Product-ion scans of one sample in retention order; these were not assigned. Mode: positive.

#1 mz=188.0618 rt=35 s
data = [(84.9599,45),(119.9763,40),(125.9865,33),(128.9488,51),(145.9327,29),(145.9583,40),(163.9415,100),(163.9697,42),(164.9077,58),(168.9497,35),(181.9524,73)]

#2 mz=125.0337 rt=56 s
data = [(84.9612,100),(85.0504,11),(97.0106,10)]

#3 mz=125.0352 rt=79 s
data = [(84.9613,100),(102.9514,4),(102.9701,12),(115.0165,5),(120.9828,4)]

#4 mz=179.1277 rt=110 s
data = [(119.0512,91),(120.0529,38),(121.0653,13),(132.0070,11),(139.8342,23),(179.1262,100)]

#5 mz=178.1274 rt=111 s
data = [(91.0556,5),(113.9635,3),(114.9765,3),(119.0505,13),(120.0543,3),(121.0564,2),(134.0451,6),(137.9646,3),(149.0129,2),(150.0147,2),(150.1197,2),(178.1238,100)]

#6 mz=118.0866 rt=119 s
data = [(89.0675,8),(91.0236,11),(96.9941,6),(115.0542,5),(118.0879,100)]

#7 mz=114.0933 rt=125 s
data = [(74.9341,2),(79.0540,3),(90.9526,7),(96.0878,2),(100.9414,2),(105.0470,3),(114.0924,100)]

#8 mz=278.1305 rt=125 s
data = [(127.0774,10),(149.0162,9),(177.9801,12),(188.9211,11),(198.9289,9),(203.0917,13),(213.9205,9),(256.9105,11),(259.1147,100),(260.1409,13),(261.1252,12),(276.2158,9),(278.1268,38)]

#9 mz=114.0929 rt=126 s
data = [(90.9501,16),(96.0805,3),(98.0686,3),(100.9443,7),(114.0933,100)]

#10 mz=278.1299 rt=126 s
data = [(84.9606,15),(99.9196,25),(146.1226,17),(149.0226,23),(156.8946,10),(176.9235,16),(177.0166,20),(180.9510,20),(188.0922,16),(189.0780,18),(195.0663,14),(195.9482,16),(200.9203,17),(212.9924,14),(213.9230,11),(235.0526,16),(235.9765,14),(253.9202,16),(259.1157,100),(260.1298,13),(278.1308,58)]

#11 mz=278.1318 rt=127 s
data = [(131.0023,56),(157.0323,36),(172.1427,33),(186.8713,19),(213.9243,31),(218.0771,23),(228.9055,32),(231.9309,24),(232.9427,37),(254.9082,23),(259.1208,100),(260.1233,29),(276.1049,19),(278.1335,52)]

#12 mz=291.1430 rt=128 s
data = [(115.0373,7),(147.0306,7),(176.9814,6),(221.0103,7),(222.0234,6),(247.0480,7),(278.9796,8),(289.0872,16),(289.1490,7),(291.1429,100)]

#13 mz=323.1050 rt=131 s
data = [(145.0209,7),(151.9314,7),(189.0495,11),(191.0278,9),(209.1878,6),(233.0886,13),(251.0761,6),(257.1309,8),(277.0968,100),(278.1011,9),(278.2804,6),(279.0996,7),(280.3475,9),(288.9803,9),(295.1075,19),(321.1586,8),(321.2449,6),(323.1010,30)]

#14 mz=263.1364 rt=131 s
data = [(261.1317,100),(263.1369,33)]

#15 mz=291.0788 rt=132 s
data = [(88.9506,9),(102.9472,7),(121.0297,11),(145.0172,11),(159.0340,6),(161.0387,5),(177.0267,8),(177.0488,14),(189.0466,11),(194.8545,7),(196.0934,8),(220.0196,11),(230.8962,9),(231.0298,8),(248.0441,14),(253.9860,7),(265.1002,9),(277.0570,6),(289.0921,100),(291.0798,38)]

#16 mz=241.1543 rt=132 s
data = [(83.0336,8),(89.0622,100),(90.0655,42),(107.0724,10),(133.0881,49),(134.0895,98),(151.1008,8),(153.0501,15),(170.0289,5),(177.1102,8),(179.0924,17),(205.1959,8),(223.0784,8),(239.1271,9),(239.1521,25),(241.1569,44)]

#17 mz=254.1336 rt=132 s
data = [(87.0475,5),(89.0624,40),(103.0413,55),(103.0774,7),(107.0699,3),(119.0733,2),(121.0873,14),(131.0733,11),(133.0866,51),(147.0688,6),(151.1001,4),(163.0943,2),(165.0758,2),(177.1139,12),(191.0907,5),(195.1238,6),(207.1228,33),(208.1320,6),(235.1203,13),(239.1493,100)]

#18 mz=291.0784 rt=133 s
data = [(89.0625,4),(159.0321,4),(177.0419,8),(188.0754,4),(189.0463,6),(195.0468,8),(198.0016,3),(198.9829,5),(203.0712,4),(207.0529,7),(221.0702,3),(222.9840,4),(230.8772,3),(231.0793,5),(232.0914,6),(233.0668,3),(247.0841,3),(248.0884,3),(251.0889,5),(265.0919,6),(273.9026,6),(278.8438,5),(289.0895,100),(291.0784,53)]

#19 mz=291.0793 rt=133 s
data = [(118.9227,4),(140.0701,4),(159.0349,3),(169.0379,3),(175.0122,5),(177.0430,6),(207.0537,5),(212.9365,3),(221.0686,5),(231.0837,10),(235.9535,3),(246.9388,3),(248.0373,2),(249.0431,6),(250.9353,4),(253.9964,5),(286.0188,4),(289.0461,5),(289.0901,100)]

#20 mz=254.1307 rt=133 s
data = [(80.0921,6),(89.0619,81),(103.0406,45),(103.0787,3),(117.0560,3),(119.0732,5),(121.0878,19),(131.0740,9),(133.0863,30),(137.9597,4),(147.0665,6),(151.1011,7),(152.0989,4),(152.9813,3),(163.0992,6),(177.1095,14),(191.0004,3),(195.1250,6),(203.8748,3),(205.0660,3),(207.0875,4),(207.1240,39),(212.9552,3),(218.8942,3),(220.1274,4),(235.1146,3),(237.1033,3),(239.1485,100)]

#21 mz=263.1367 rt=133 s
data = [(201.9149,3),(202.1351,3),(260.9206,3),(261.1311,100),(263.1382,42)]

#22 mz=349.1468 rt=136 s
data = [(85.1038,9),(118.9983,11),(168.9557,6),(189.0416,7),(199.1735,6),(209.1178,7),(224.9446,5),(227.1977,7),(245.0208,7),(258.1059,11),(275.1049,11),(287.0429,9),(288.9760,9),(290.9431,5),(296.2360,5),(314.9342,11),(329.1332,9),(347.0924,15),(349.1464,100)]

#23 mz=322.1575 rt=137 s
data = [(187.9764,2),(195.1017,2),(233.0776,3),(237.0994,2),(277.0964,3),(303.1423,100),(304.1421,14),(320.1935,3),(322.1564,34)]

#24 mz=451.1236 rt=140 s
data = [(89.0640,7),(116.0638,4),(118.0857,4),(120.9840,4),(127.0131,4),(142.9399,5),(151.0365,6),(152.0606,4),(193.0190,5),(232.1565,4),(273.0956,5),(276.1313,3),(293.1952,7),(298.0096,6),(328.1337,4),(332.1688,3),(333.0180,4),(333.0480,4),(340.6702,4),(341.9562,6),(351.1933,5),(405.0043,4),(419.9573,6),(433.0734,4),(449.1457,3),(451.1250,100)]

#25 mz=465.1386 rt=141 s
data = [(196.1290,7),(211.0514,12),(239.2970,6),(243.1207,5),(265.0017,16),(271.0047,10),(351.2470,7),(364.1287,8),(370.9174,6),(381.1129,7),(404.0518,5),(405.9955,7),(420.8214,5),(424.9857,6),(430.7898,9),(462.1432,9),(462.8613,5),(463.1413,9),(465.1326,100)]

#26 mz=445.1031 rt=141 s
data = [(88.0408,9),(133.0672,11),(145.0223,6),(163.0200,7),(176.8936,6),(177.0464,5),(183.0363,8),(233.0664,10),(267.0258,6),(277.0890,8),(319.2075,6),(319.8753,5),(321.1214,6),(341.0761,6),(349.1844,15),(355.0690,9),(365.1224,9),(365.1496,21),(374.8834,8),(405.9687,6),(412.9991,10),(419.0448,7),(443.1585,14),(445.1042,100)]

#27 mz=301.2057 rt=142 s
data = [(89.0620,26),(133.0872,27),(177.1126,11),(195.1266,4),(239.1499,4),(283.1758,100),(284.1787,15),(285.1837,2)]

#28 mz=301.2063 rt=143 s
data = [(89.0619,25),(133.0874,26),(134.0897,2),(177.1133,12),(195.1246,3),(239.1501,3),(283.1758,100),(284.1792,13),(285.1814,2)]

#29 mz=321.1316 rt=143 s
data = [(261.1310,8),(319.1375,100),(321.1327,15)]

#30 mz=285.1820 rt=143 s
data = [(88.0483,6),(89.0624,100),(90.0653,27),(91.0666,3),(107.0735,4),(133.0874,73),(134.0922,27),(135.0923,3),(151.0975,5),(177.1147,24),(178.1155,11),(179.1173,4),(195.1234,5),(196.1207,3),(240.1555,10),(283.1770,47),(285.1791,11)]

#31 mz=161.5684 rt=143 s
data = [(100.9933,7),(113.0389,34),(115.0417,11),(118.9994,7),(126.0458,50),(128.0415,7),(134.0409,12),(135.0503,7),(139.0534,100),(145.0170,28),(148.0591,26),(150.0543,8),(157.0182,6)]

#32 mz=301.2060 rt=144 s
data = [(89.0619,30),(133.0876,25),(177.1126,12),(195.1259,3),(239.1524,2),(283.1761,100),(284.1794,11)]

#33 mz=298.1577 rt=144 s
data = [(87.0471,5),(89.0618,46),(103.0410,31),(107.0714,3),(131.0722,8),(133.0877,37),(147.0653,3),(163.0957,4),(165.1147,3),(175.0981,5),(177.1127,16),(191.0920,2),(195.1229,4),(207.1253,2),(221.1386,3),(235.1218,2),(239.1485,4),(251.1502,7),(269.1610,3),(279.1407,3),(283.1760,100),(298.1554,2)]

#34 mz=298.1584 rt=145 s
data = [(86.9768,2),(87.0456,10),(89.0616,54),(103.0411,46),(103.0749,6),(117.0626,2),(131.0738,10),(133.0876,48),(147.0664,2),(163.0976,6),(165.1182,3),(175.0981,9),(177.1146,25),(178.1166,3),(183.0348,2),(191.0943,2),(195.1258,3),(207.1239,2),(221.1376,2),(235.1190,3),(239.1516,3),(251.1464,6),(269.1654,3),(279.1450,6),(283.1756,100),(298.1567,2)]

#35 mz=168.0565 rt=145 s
data = [(82.9867,6),(84.9622,11),(117.0408,3),(126.0451,23),(132.9775,3),(133.0351,7),(135.0404,4),(139.0577,10),(140.9523,3),(143.9992,3),(144.9767,3),(145.0204,8),(148.0565,11),(150.0589,5),(155.0474,4),(163.0279,3),(168.0558,100)]

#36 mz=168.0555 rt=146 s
data = [(84.9607,24),(91.0269,10),(100.9943,7),(126.0480,45),(126.9717,5),(127.9579,5),(138.9316,13),(139.0325,9),(139.0532,17),(145.0024,9),(146.0430,10),(148.0583,10),(162.0096,7),(168.0564,100)]

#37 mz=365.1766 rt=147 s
data = [(103.0413,7),(142.9968,7),(165.0379,9),(169.8710,8),(208.9800,5),(233.0747,5),(250.8791,4),(255.1772,6),(256.9310,5),(262.1061,8),(267.0232,5),(305.8670,5),(321.1277,26),(321.2129,4),(338.9097,5),(341.2261,4),(347.1715,17),(348.1731,15),(350.1700,7),(365.1798,100)]

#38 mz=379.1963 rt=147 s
data = [(85.9425,5),(89.0626,14),(115.9611,5),(177.0218,7),(277.0437,8),(285.9503,7),(292.0998,11),(313.2072,7),(316.0143,7),(324.3923,6),(331.2082,6),(337.1900,5),(356.9740,5),(361.1530,15),(376.7631,8),(377.0685,8),(377.1244,8),(377.2368,6),(379.1942,100)]

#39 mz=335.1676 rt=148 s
data = [(189.0392,8),(201.0016,7),(228.2135,5),(230.1346,5),(236.9699,8),(275.1034,10),(294.9223,8),(303.1422,85),(305.1573,5),(308.0074,9),(333.1151,77),(335.1686,100)]

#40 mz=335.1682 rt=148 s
data = [(183.8976,6),(189.8697,5),(200.9436,5),(211.0634,6),(237.1313,9),(249.0139,5),(251.0789,9),(259.0099,6),(261.0433,9),(265.0706,6),(288.9149,5),(293.8953,5),(303.1386,22),(304.0135,7),(304.1437,5),(317.1552,5),(333.1146,10),(333.1836,6),(335.1686,100)]

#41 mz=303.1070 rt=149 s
data = [(142.0612,16),(160.1344,17),(234.9042,12),(238.0150,13),(239.0271,25),(259.0627,17),(271.1642,14),(279.0539,13),(284.2868,16),(285.1041,16),(286.1478,12),(293.9485,15),(301.1276,18),(303.1028,100)]

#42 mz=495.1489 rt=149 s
data = [(125.0017,1),(229.1458,2),(237.0632,2),(248.0074,2),(253.0211,1),(260.0284,1),(261.1111,1),(327.1400,1),(328.1239,1),(331.0421,1),(331.1692,2),(333.1071,1),(354.1538,1),(369.2344,1),(372.1808,2),(375.2017,11),(376.1982,2),(391.1858,3),(391.9807,1),(405.9273,2),(415.1912,2),(435.2776,1),(455.1677,1),(483.5620,1),(492.3380,1),(493.1290,2),(493.1731,3),(495.1487,100)]

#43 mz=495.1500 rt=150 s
data = [(83.0250,1),(87.0463,2),(89.0608,2),(161.0027,1),(195.0628,3),(216.8989,2),(265.1639,2),(271.0417,1),(278.0048,1),(283.1991,1),(291.0209,1),(319.1187,2),(334.1082,1),(346.9647,2),(352.4134,1),(358.0390,1),(372.0088,1),(375.2004,7),(375.2419,2),(393.2097,2),(399.1616,1),(413.0287,1),(422.8679,2),(434.1982,2),(442.0138,2),(463.0180,1),(466.5130,1),(495.1504,100)]

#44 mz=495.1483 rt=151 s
data = [(124.9996,7),(134.1134,9),(149.1041,6),(161.0669,6),(183.0780,24),(233.0564,10),(291.1007,8),(305.1492,5),(313.9706,5),(331.1688,6),(351.1625,6),(355.3571,12),(367.8310,6),(368.9142,8),(375.2014,11),(376.1918,6),(381.1950,7),(391.2148,10),(394.2079,7),(418.1648,7),(432.2314,5),(436.0662,5),(457.1627,5),(461.2059,6),(479.2269,6),(495.1479,100)]

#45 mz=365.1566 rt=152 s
data = [(319.1379,2),(363.1626,100),(365.1575,59)]

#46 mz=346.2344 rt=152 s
data = [(89.0620,39),(90.0651,2),(133.0874,44),(134.0906,3),(177.1136,16),(183.0799,2),(221.1409,4),(239.1508,4),(283.1754,4),(327.2016,100),(328.2043,30),(329.2078,5),(344.2290,5)]

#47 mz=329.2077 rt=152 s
data = [(87.0476,2),(89.0619,100),(90.0657,8),(133.0876,98),(134.0907,10),(177.1132,37),(178.1169,6),(195.1234,2),(221.1411,7),(239.1491,9),(283.1756,7),(327.2022,83),(329.2069,4)]

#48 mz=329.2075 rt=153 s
data = [(87.0461,3),(89.0617,100),(90.0650,8),(107.0715,2),(131.0720,3),(133.0876,93),(134.0912,9),(177.1135,42),(178.1169,7),(195.1236,3),(221.1381,6),(239.1507,8),(283.1765,8),(284.1809,2),(327.2019,93)]

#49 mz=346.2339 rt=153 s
data = [(89.0620,42),(90.0652,2),(133.0874,45),(134.0910,4),(177.1135,19),(178.1143,3),(221.1395,5),(239.1490,3),(283.1761,3),(327.2019,100),(328.2058,30),(329.2055,5),(344.2285,5)]

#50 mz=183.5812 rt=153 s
data = [(97.9711,3),(101.9979,4),(104.0346,5),(104.8895,3),(117.0430,6),(123.0791,4),(126.0523,8),(132.9658,3),(139.0539,54),(140.0140,3),(141.9615,7),(143.0062,3),(145.0234,5),(146.0197,3),(148.0590,7),(152.0643,4),(159.9686,6),(160.0572,4),(161.0093,4),(161.0287,3),(161.0665,100),(162.0641,8),(175.0796,3)]

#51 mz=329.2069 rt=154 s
data = [(89.0621,93),(90.0626,2),(133.0879,100),(134.0920,9),(177.1122,41),(178.1146,2),(195.1261,4),(221.1413,11),(239.1501,5),(283.1761,9),(284.1795,3),(327.2026,94)]

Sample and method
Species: Homo sapiens
Instrument: maXis
Study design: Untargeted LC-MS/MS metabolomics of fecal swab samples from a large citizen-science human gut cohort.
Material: feces
Extract: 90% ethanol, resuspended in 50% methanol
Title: AmericanGut3K dataset
